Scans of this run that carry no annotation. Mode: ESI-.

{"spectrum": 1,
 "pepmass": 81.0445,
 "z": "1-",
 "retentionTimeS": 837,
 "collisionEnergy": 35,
 "peakList": [[64.018, 5], [65.013, 18], [69.049, 1], [78.958, 4], [81.045, 100]]}

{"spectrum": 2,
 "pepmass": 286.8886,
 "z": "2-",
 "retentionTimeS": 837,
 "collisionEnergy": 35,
 "peakList": [[53.523, 6], [57.756, 6], [74.993, 32], [96.008, 7], [180.958, 8], [203.953, 7], [206.937, 11], [207.011, 7], [224.947, 20], [227.923, 12], [240.913, 36], [246.930, 26], [253.902, 14], [257.005, 6], [260.909, 60], [261.410, 9], [273.899, 100], [274.399, 11], [286.889, 45], [344.839, 6], [420.847, 8], [495.836, 7]]}

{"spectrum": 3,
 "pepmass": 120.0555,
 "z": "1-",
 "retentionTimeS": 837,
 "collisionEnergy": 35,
 "peakList": [[61.036, 2], [61.987, 9], [65.013, 2], [67.973, 2], [73.952, 2], [79.029, 3], [93.008, 2], [94.992, 7], [105.032, 3], [120.056, 100]]}

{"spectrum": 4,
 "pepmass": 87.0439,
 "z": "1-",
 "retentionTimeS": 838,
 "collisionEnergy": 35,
 "peakList": [[53.277, 4], [71.724, 5], [73.329, 5], [73.392, 5], [73.435, 4], [76.574, 5], [79.313, 5], [83.975, 4], [87.044, 100]]}

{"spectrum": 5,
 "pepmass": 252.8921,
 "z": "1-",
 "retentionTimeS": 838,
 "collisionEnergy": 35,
 "peakList": [[74.993, 22], [84.974, 3], [90.970, 7], [157.129, 3], [165.206, 3], [219.906, 31], [226.971, 3], [232.896, 100], [234.870, 5], [234.920, 3], [238.902, 5], [239.901, 5], [252.893, 9]]}

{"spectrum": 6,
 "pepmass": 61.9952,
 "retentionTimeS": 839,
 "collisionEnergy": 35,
 "peakList": [[61.987, 100], [61.995, 26]]}

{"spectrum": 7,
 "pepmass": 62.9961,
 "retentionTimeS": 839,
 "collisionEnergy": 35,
 "peakList": [[60.992, 1], [62.996, 100]]}

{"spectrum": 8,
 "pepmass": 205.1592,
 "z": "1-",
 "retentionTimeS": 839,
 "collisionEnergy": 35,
 "peakList": [[56.995, 3], [59.984, 1], [74.993, 1], [90.970, 1], [138.913, 1], [148.961, 1], [164.939, 2], [166.053, 1], [189.128, 1], [190.918, 1], [205.159, 100]]}

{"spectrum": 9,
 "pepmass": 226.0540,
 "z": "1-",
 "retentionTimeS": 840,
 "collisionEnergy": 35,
 "peakList": [[57.033, 88], [61.987, 17], [63.961, 5], [64.902, 3], [64.969, 5], [92.049, 11], [93.033, 3], [132.842, 3], [138.019, 4], [141.001, 31], [156.012, 100], [160.935, 4], [226.054, 64]]}

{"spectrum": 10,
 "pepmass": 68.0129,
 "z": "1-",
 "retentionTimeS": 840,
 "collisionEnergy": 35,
 "peakList": [[50.002, 35], [63.884, 1], [65.997, 2], [68.013, 100]]}

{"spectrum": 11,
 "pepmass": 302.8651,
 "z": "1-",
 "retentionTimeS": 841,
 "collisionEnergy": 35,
 "peakList": [[60.062, 10], [61.987, 14], [74.993, 31], [101.916, 10], [107.103, 9], [202.902, 12], [222.915, 16], [226.970, 13], [256.890, 17], [261.892, 24], [269.881, 78], [276.908, 14], [282.870, 42], [289.876, 70], [302.865, 100]]}

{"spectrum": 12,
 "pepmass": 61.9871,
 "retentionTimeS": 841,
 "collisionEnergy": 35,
 "peakList": [[61.987, 100], [61.995, 25]]}

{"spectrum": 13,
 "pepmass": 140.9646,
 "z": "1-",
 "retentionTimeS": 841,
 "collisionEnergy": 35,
 "peakList": [[63.961, 7], [74.993, 100], [75.993, 2]]}

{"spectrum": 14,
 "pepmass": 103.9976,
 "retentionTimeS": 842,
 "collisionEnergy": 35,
 "peakList": [[60.008, 100], [79.933, 6], [97.049, 6]]}

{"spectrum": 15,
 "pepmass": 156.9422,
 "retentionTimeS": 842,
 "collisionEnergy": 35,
 "peakList": [[74.993, 3], [90.970, 100], [93.053, 7], [130.040, 3], [156.942, 6]]}

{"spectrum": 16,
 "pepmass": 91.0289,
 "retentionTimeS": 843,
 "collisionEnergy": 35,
 "peakList": [[50.002, 23], [59.052, 6], [59.966, 5], [74.990, 78], [84.015, 5], [84.913, 6], [91.029, 100]]}

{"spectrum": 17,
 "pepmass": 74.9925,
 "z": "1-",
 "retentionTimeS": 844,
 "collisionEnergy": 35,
 "peakList": [[59.966, 2], [74.993, 100]]}

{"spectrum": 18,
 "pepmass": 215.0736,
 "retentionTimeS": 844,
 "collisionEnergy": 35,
 "peakList": [[65.957, 12], [66.965, 21], [74.993, 4], [90.970, 1], [92.049, 3], [93.053, 3], [138.039, 3], [139.042, 2], [142.996, 3], [144.000, 5], [144.008, 5], [147.100, 7], [148.961, 50], [149.115, 13], [149.962, 2], [158.007, 1], [159.011, 2], [171.019, 1], [174.940, 12], [188.954, 6], [192.951, 10], [215.074, 100]]}

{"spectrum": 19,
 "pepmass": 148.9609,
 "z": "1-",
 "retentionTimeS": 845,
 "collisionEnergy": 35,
 "peakList": [[72.992, 2], [74.993, 56], [75.993, 2], [87.008, 4], [148.961, 100]]}

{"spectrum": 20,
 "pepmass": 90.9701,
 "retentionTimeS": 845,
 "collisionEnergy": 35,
 "peakList": [[50.002, 2], [59.966, 1], [61.897, 1], [64.970, 1], [74.990, 7], [76.933, 1], [87.892, 1], [90.970, 100]]}

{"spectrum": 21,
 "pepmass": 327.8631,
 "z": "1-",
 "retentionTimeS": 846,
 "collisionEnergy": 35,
 "peakList": [[69.995, 4], [74.993, 5], [85.116, 4], [98.118, 4], [98.896, 4], [182.839, 4], [248.902, 5], [264.798, 5], [301.883, 21], [314.874, 100], [315.373, 14], [327.863, 18]]}

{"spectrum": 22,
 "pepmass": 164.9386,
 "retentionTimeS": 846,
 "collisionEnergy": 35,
 "peakList": [[82.040, 7], [90.932, 2], [90.970, 100], [121.028, 11], [149.009, 7], [164.939, 67]]}

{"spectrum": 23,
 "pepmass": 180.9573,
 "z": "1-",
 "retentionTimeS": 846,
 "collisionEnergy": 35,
 "peakList": [[74.993, 100], [140.965, 46], [158.975, 17], [180.957, 5]]}

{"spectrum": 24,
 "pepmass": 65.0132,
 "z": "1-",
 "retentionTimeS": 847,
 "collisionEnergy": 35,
 "peakList": [[57.065, 1], [65.013, 100]]}

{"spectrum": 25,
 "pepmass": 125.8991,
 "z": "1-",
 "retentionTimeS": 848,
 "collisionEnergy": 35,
 "peakList": [[52.789, 3], [53.125, 2], [62.104, 2], [62.469, 2], [63.916, 3], [67.390, 3], [70.289, 2], [72.603, 3], [74.303, 2], [92.313, 3], [123.675, 3], [125.899, 100]]}

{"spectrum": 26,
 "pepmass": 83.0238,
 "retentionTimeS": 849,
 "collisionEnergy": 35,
 "peakList": [[56.000, 1], [62.070, 1], [65.013, 1], [83.024, 100]]}

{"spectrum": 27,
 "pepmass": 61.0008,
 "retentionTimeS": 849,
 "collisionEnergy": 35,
 "peakList": [[60.992, 100]]}

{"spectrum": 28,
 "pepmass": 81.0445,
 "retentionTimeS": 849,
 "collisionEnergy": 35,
 "peakList": [[64.018, 6], [65.013, 18], [78.958, 3], [81.045, 100]]}

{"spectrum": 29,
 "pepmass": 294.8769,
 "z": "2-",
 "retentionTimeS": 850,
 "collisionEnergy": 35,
 "peakList": [[58.422, 4], [74.993, 33], [83.355, 4], [188.939, 13], [217.154, 23], [242.901, 6], [248.902, 27], [261.891, 53], [262.394, 5], [268.899, 14], [274.882, 5], [281.887, 100], [282.389, 15], [294.877, 73], [312.914, 7], [436.819, 6], [462.804, 7], [471.823, 10], [497.804, 11], [511.817, 4], [520.791, 8], [537.795, 11]]}

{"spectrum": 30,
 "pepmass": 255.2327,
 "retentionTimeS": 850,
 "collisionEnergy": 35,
 "peakList": [[74.993, 1], [90.970, 1], [148.961, 4], [172.976, 1], [174.940, 2], [188.954, 2], [192.952, 1], [214.933, 3], [232.944, 2], [234.892, 1], [235.905, 1], [236.900, 1], [241.912, 2], [255.233, 100]]}

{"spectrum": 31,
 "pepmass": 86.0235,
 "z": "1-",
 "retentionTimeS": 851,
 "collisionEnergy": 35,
 "peakList": [[54.504, 13], [72.176, 11], [73.317, 12], [73.427, 14], [73.435, 16], [76.728, 14], [80.269, 13], [82.991, 14], [86.024, 100]]}

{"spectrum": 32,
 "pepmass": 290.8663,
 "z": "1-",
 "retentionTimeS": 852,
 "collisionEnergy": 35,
 "peakList": [[74.993, 4], [78.958, 3], [84.978, 2], [85.028, 3], [159.023, 3], [167.860, 3], [190.918, 3], [197.036, 3], [205.126, 3], [219.812, 9], [224.928, 7], [238.907, 100], [257.766, 3], [264.943, 4], [277.869, 3], [277.894, 4], [282.897, 24], [290.867, 57]]}

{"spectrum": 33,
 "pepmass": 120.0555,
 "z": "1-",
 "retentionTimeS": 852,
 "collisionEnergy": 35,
 "peakList": [[58.949, 1], [61.944, 1], [61.987, 6], [65.013, 3], [79.029, 4], [79.984, 2], [87.004, 1], [93.008, 3], [94.992, 3], [105.032, 2], [120.056, 100]]}

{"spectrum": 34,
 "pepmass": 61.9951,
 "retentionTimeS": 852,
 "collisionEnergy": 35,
 "peakList": [[61.987, 100], [61.995, 26]]}

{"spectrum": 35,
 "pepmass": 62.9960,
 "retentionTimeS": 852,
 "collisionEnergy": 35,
 "peakList": [[62.996, 100]]}

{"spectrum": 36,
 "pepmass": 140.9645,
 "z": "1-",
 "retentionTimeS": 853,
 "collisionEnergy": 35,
 "peakList": [[63.961, 6], [74.993, 100], [75.993, 2]]}

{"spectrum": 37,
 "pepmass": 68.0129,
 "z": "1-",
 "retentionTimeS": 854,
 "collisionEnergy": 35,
 "peakList": [[50.002, 36], [65.997, 4], [68.013, 100]]}

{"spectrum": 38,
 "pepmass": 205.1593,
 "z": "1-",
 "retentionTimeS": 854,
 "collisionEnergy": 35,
 "peakList": [[56.995, 3], [74.993, 1], [90.970, 1], [138.913, 1], [148.961, 1], [164.939, 2], [166.053, 1], [190.918, 1], [205.159, 100]]}

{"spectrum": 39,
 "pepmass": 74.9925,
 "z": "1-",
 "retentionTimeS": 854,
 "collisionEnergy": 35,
 "peakList": [[59.966, 1], [74.993, 100]]}

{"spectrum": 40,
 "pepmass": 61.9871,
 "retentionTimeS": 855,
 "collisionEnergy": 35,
 "peakList": [[61.987, 100], [61.995, 26]]}

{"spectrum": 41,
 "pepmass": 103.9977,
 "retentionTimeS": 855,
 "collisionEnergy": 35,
 "peakList": [[55.904, 6], [58.026, 7], [60.008, 100], [79.870, 6]]}

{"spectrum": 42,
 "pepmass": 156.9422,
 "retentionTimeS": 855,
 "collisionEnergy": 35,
 "peakList": [[74.993, 3], [90.970, 100], [93.053, 8], [156.942, 6]]}

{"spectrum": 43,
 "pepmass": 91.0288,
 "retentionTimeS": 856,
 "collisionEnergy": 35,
 "peakList": [[50.002, 18], [64.018, 6], [74.990, 51], [87.038, 4], [91.029, 100]]}

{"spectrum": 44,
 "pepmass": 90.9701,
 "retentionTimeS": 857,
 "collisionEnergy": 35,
 "peakList": [[50.002, 3], [58.061, 1], [59.966, 1], [70.995, 1], [74.990, 8], [90.970, 100]]}

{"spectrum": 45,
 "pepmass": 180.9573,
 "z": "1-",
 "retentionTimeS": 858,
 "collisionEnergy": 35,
 "peakList": [[74.993, 100], [140.965, 43], [158.975, 15], [180.957, 4]]}

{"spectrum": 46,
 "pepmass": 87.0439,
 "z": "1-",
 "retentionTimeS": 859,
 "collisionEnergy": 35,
 "peakList": [[50.055, 5], [51.304, 5], [51.692, 4], [52.175, 5], [52.772, 5], [57.363, 5], [59.580, 5], [62.814, 5], [63.892, 5], [67.568, 5], [73.299, 5], [73.359, 7], [73.389, 6], [87.044, 100]]}

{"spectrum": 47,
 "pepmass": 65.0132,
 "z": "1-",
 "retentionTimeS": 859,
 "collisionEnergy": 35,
 "peakList": [[64.005, 3], [64.969, 1], [65.013, 100]]}

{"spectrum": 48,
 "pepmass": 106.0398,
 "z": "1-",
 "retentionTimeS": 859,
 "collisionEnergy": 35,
 "peakList": [[64.018, 10], [65.013, 15], [87.924, 2], [102.922, 2], [106.040, 100]]}

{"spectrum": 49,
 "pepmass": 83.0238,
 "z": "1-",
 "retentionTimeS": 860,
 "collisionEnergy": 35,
 "peakList": [[65.013, 1], [68.000, 1], [83.024, 100]]}

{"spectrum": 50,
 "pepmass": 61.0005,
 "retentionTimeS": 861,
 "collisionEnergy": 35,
 "peakList": [[60.992, 100]]}

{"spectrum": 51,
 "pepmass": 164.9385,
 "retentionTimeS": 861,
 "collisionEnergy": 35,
 "peakList": [[82.040, 6], [90.932, 2], [90.970, 100], [121.028, 8], [149.009, 7], [164.939, 65]]}

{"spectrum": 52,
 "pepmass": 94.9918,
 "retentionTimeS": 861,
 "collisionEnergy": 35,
 "peakList": [[76.969, 100], [94.992, 15]]}

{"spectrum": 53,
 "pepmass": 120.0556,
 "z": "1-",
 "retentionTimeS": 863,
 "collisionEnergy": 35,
 "peakList": [[52.979, 1], [53.934, 2], [61.987, 9], [65.013, 5], [79.029, 3], [89.898, 2], [94.992, 7], [120.056, 100]]}

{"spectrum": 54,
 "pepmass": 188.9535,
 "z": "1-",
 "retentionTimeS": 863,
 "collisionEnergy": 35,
 "peakList": [[56.995, 6], [74.993, 16], [90.970, 6], [106.040, 2], [147.067, 2], [148.961, 100], [174.940, 9], [188.954, 10]]}

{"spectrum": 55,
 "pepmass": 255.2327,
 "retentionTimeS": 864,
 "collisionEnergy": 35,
 "peakList": [[74.993, 1], [76.990, 1], [90.970, 1], [148.961, 4], [156.942, 1], [172.916, 1], [172.976, 1], [174.941, 1], [188.954, 1], [192.951, 1], [214.933, 3], [228.089, 1], [232.944, 1], [235.904, 2], [236.901, 1], [241.912, 1], [255.233, 100]]}

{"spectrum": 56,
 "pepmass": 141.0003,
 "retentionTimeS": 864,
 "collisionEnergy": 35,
 "peakList": [[63.961, 7], [74.993, 100], [75.993, 3], [141.001, 7]]}

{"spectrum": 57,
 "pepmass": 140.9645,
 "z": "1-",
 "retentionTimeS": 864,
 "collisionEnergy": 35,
 "peakList": [[63.961, 6], [74.993, 100]]}

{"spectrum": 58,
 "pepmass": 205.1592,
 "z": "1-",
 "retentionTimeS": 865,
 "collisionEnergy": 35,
 "peakList": [[56.995, 2], [59.984, 1], [74.993, 1], [90.970, 1], [125.023, 2], [138.913, 1], [148.961, 1], [164.939, 2], [166.054, 1], [189.128, 1], [190.918, 1], [205.159, 100]]}

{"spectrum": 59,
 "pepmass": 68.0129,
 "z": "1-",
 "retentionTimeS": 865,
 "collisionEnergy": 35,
 "peakList": [[50.002, 33], [51.011, 1], [52.364, 1], [65.997, 3], [68.013, 100]]}

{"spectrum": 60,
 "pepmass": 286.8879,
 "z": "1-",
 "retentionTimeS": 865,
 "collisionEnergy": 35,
 "peakList": [[50.045, 9], [52.915, 8], [55.951, 10], [74.993, 54], [114.139, 9], [131.977, 8], [180.957, 17], [186.939, 9], [192.151, 10], [199.932, 9], [206.937, 19], [224.947, 14], [226.973, 15], [227.923, 12], [240.913, 27], [245.720, 9], [246.930, 59], [253.903, 23], [260.909, 62], [271.257, 10], [273.900, 100], [286.889, 29]]}

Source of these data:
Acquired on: Q Exactive
Dose: 90 nM
Time: 12 hours
Latitude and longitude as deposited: 48.15 N, 123.01 W
Method: HILIC negative mode DDA
Setting: Puget Sound seawater, 8 m depth, summer
Treatment: 13C7,15N-labelled homarine
Material: marine particulate matter on filter
Dataset: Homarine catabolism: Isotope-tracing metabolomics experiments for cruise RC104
